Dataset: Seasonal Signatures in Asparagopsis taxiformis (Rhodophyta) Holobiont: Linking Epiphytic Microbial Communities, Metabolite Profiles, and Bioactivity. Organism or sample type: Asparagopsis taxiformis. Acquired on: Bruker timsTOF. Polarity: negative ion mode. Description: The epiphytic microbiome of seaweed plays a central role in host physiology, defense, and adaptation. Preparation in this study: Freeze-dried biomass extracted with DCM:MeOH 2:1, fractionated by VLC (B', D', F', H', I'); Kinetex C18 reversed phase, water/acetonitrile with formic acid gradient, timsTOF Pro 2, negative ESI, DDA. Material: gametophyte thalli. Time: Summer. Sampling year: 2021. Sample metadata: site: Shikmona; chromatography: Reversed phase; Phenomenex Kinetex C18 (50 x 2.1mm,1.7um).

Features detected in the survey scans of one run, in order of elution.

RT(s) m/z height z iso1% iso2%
583 295.264 6.7e4 1 18 -
583 640.302 2.9e4 1 29 -
583 632.456 1.6e4 1 40 -
585 686.308 4.4e5 1 32 5
585 700.323 2.4e5 1 30 6
585 600.466 4.4e4 1 37 -
585 516.288 3.6e4 1 29 5
585 476.275 1.6e4 1 29 -
585 496.282 1.4e4 1 32 -
585 556.300 1.1e4 1 31 -
585 680.317 1.0e4 1 31 -
585 391.021 9.2e3 - - -
585 405.036 9.0e3 - - -
585 523.397 8.6e3 - - -
585 666.301 6.5e3 1 32 -
585 381.373 5.7e3 - - -
585 305.003 4.5e3 - - -
587 561.419 2.6e4 1 34 -
587 369.301 2.1e4 1 23 -
587 817.512 2.1e4 1 46 -
587 676.277 1.5e4 1 28 37
587 332.297 7.6e3 1 20 -
587 536.294 4.8e3 1 33 -
589 616.461 1.1e5 - - -
589 658.276 4.2e4 1 29 5
589 515.413 3.7e4 - - -
589 864.574 4.7e3 1 56 -
590 779.497 3.0e4 1 42 -
590 672.292 2.5e4 1 31 -
590 605.445 2.2e4 1 37 -
590 867.528 7.7e3 1 49 -
590 740.529 6.3e3 - - -
590 488.257 5.0e3 - - -
590 800.551 4.8e3 - - -
594 283.264 1.9e6 1 19 2
594 613.559 5.0e4 1 44 12
594 614.481 1.2e4 1 45 -
594 757.654 8.6e3 1 60 -
596 575.434 6.8e4 1 34 9
596 618.483 5.8e4 1 43 -
